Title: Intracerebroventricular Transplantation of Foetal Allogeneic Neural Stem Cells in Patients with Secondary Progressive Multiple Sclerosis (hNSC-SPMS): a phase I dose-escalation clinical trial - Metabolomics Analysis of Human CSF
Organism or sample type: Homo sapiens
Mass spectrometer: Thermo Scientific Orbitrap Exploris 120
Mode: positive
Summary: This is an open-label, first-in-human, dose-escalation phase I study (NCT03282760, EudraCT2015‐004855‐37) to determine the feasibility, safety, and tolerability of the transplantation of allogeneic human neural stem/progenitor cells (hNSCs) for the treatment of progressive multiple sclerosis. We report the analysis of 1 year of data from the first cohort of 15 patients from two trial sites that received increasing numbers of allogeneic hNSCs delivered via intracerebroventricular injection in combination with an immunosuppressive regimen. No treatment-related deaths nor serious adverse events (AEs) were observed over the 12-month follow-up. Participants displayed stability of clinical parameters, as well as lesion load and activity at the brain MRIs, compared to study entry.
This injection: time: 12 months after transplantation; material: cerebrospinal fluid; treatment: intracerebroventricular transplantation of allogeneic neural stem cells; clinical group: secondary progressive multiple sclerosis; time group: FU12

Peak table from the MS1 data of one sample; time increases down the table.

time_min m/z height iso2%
3.82 165.983 3.0e5 -
3.82 177.981 2.9e5 -
3.82 300.055 2.9e5 -
3.82 261.465 2.7e5 -
3.82 213.011 2.6e5 -
3.82 211.011 2.5e5 -
3.82 95.003 2.5e5 -
3.82 304.917 2.4e5 -
3.82 162.984 2.4e5 -
3.82 160.970 1.8e5 -
3.82 137.000 1.1e5 -
3.83 196.017 6.4e5 -
3.83 169.977 4.2e5 -
3.83 122.964 4.1e5 -
3.83 172.977 3.9e5 -
3.83 155.987 3.4e5 -
3.83 121.958 3.3e5 -
3.83 115.517 2.6e5 -
3.83 261.890 2.4e5 -
3.83 296.147 2.4e5 -
3.83 77.001 2.3e5 -
3.83 313.894 2.3e5 -
3.83 84.081 2.3e5 -
3.83 299.879 2.0e5 -
3.83 249.957 1.8e5 -
3.83 178.991 7.3e5 -
3.83 296.038 6.0e5 -
3.83 153.948 4.8e5 -
3.83 107.020 4.8e5 -
3.83 140.981 3.4e5 -
3.83 139.041 3.4e5 -
3.83 108.015 2.7e5 -
3.83 140.951 2.6e5 -
3.83 67.996 2.5e5 -
3.83 128.951 2.4e5 -
3.83 313.929 2.1e5 -
3.83 72.937 2.0e5 -
3.83 153.998 1.9e5 -
3.83 668.178 1.4e5 -
3.83 123.955 1.4e5 -
3.83 206.014 1.3e5 -
3.83 369.352 1.3e5 -
3.83 160.984 1.1e5 -
3.83 137.988 6.5e5 -
3.83 234.132 6.2e5 -
3.83 172.006 6.1e5 -
3.83 200.000 6.1e5 -
3.83 131.035 5.9e5 -
3.83 119.523 5.5e5 -
3.83 125.530 5.1e5 -
3.83 183.982 4.8e5 -
3.83 188.000 4.6e5 -
3.83 137.038 4.2e5 -
3.83 150.996 2.8e5 -
3.83 246.862 2.8e5 -
3.83 119.516 2.7e5 -
3.83 251.935 2.6e5 -
3.83 129.979 2.4e5 -
3.83 100.932 2.0e5 -
3.83 405.825 1.6e5 -
3.83 111.530 1.6e5 -
3.83 156.989 1.6e5 -
3.83 341.924 1.5e5 -
3.83 119.517 1.3e5 -
3.84 105.520 7.3e5 -
3.84 302.916 5.5e5 -
3.84 125.964 3.9e5 -
3.84 407.820 3.0e5 -
3.84 193.504 3.0e5 -
3.84 107.518 3.0e5 -
3.84 125.536 2.8e5 -
3.84 456.168 2.5e5 -
3.84 118.016 2.5e5 -
3.84 172.991 2.4e5 -
3.84 169.006 2.4e5 -
3.84 254.645 2.3e5 -
3.84 333.547 2.3e5 -
3.84 203.081 2.2e5 -
3.84 239.237 2.2e5 -
3.84 297.037 2.0e5 -
3.84 435.307 2.0e5 -
3.84 127.979 1.7e5 -
3.84 360.319 1.6e5 -
3.84 164.981 1.0e5 -
3.84 131.023 2.8e5 -
3.84 96.011 2.1e5 -
3.84 69.994 1.5e5 -
3.84 249.593 1.5e5 -
3.85 117.530 6.0e5 -
3.85 105.016 4.3e5 -
3.85 161.494 3.3e5 -
3.85 166.991 2.9e5 -
3.85 168.999 2.8e5 -
3.85 117.024 2.5e5 -
3.85 123.040 1.3e5 -
3.85 113.518 1.0e5 -
3.85 237.221 1.0e5 -
3.85 575.106 1.6e5 -
3.85 224.992 1.5e5 -
3.85 221.994 1.4e5 -
3.85 152.047 1.2e5 -
3.86 247.468 2.1e5 -
3.86 300.921 1.6e5 -
3.86 300.556 1.5e5 -
3.86 282.279 9.7e4 -
3.86 138.480 4.5e5 -
3.86 193.989 2.5e5 -
3.86 113.518 1.5e5 -
3.87 173.030 5.6e5 -
3.87 108.023 5.6e5 -
3.87 150.014 3.5e5 -
3.87 338.342 2.2e5 -
3.87 562.130 1.9e5 -
3.87 121.065 1.2e5 -
3.87 130.159 9.9e4 -
3.87 595.156 1.9e5 -
3.87 133.975 1.8e5 -
3.87 702.214 1.4e5 -
3.87 123.964 1.2e5 -
3.87 150.988 9.4e4 -
3.88 593.158 5.3e5 -
3.88 131.035 3.9e5 -
3.88 556.173 2.3e5 -
3.88 249.939 2.1e5 -
3.88 174.128 1.2e5 -
3.88 277.860 9.6e4 -
3.88 132.004 2.9e5 -
3.88 165.994 1.6e5 -
3.89 955.049 2.6e5 -
3.89 891.848 2.6e5 -
3.89 835.045 2.0e5 -
3.89 834.918 1.9e5 -
3.89 890.245 1.8e5 -
3.89 830.354 1.3e5 -
3.89 891.447 3.8e5 -
3.89 890.647 3.3e5 -
3.89 954.335 2.4e5 -
3.89 955.620 2.3e5 -
3.89 954.905 2.3e5 -
3.89 890.379 1.9e5 -
3.89 199.029 1.5e5 -
3.90 174.953 5.4e5 -
3.90 954.121 4.1e5 -
3.90 891.379 3.4e5 -
3.90 834.793 3.4e5 -
3.90 891.780 2.9e5 -
3.90 131.930 2.1e5 -
3.90 785.983 1.9e5 -
3.90 115.522 1.5e5 -
3.90 786.571 1.4e5 -
3.90 174.957 1.0e5 -
3.90 669.176 9.9e4 -
3.90 554.176 6.5e5 -
3.90 835.794 6.0e5 -
3.90 836.107 5.5e5 -
3.90 955.264 3.8e5 -
3.90 891.580 3.3e5 -
3.90 318.887 3.3e5 -
3.90 953.977 3.1e5 -
3.90 954.192 2.3e5 -
3.90 835.108 2.2e5 -
3.90 213.983 1.4e5 -
3.91 891.647 4.3e5 -
3.91 890.447 3.2e5 -
3.91 786.865 2.3e5 -
3.91 786.924 2.1e5 -
3.91 114.517 1.2e5 -
3.91 953.906 3.3e5 -
3.91 786.806 3.1e5 -
3.91 786.983 2.2e5 -
3.91 895.310 1.4e5 -
3.92 955.192 7.1e5 -
3.92 282.910 3.0e5 -
3.92 890.313 2.0e5 -
3.92 785.865 1.5e5 -
3.92 891.980 1.4e5 -
3.92 333.047 1.2e5 -
3.92 538.150 9.8e4 -
3.92 891.513 4.0e5 -
3.92 835.981 3.8e5 -
3.92 834.982 3.7e5 -
3.92 835.919 3.5e5 -
3.92 890.713 2.2e5 -
3.92 835.669 2.1e5 -
3.92 338.342 1.2e5 -
3.92 954.478 1.1e5 -
3.92 835.856 2.8e5 -
3.92 954.263 1.5e5 -
3.92 890.781 1.5e5 -
3.93 954.049 2.8e5 -
3.93 890.579 2.3e5 -
3.93 834.731 2.0e5 -
3.93 785.808 1.3e5 -
3.93 891.178 6.8e4 -
3.94 836.044 3.2e5 -
3.94 890.513 2.6e5 -
3.94 953.834 1.6e5 -
3.94 110.009 1.0e5 -
3.94 147.984 7.4e4 -
3.94 610.184 7.0e4 -
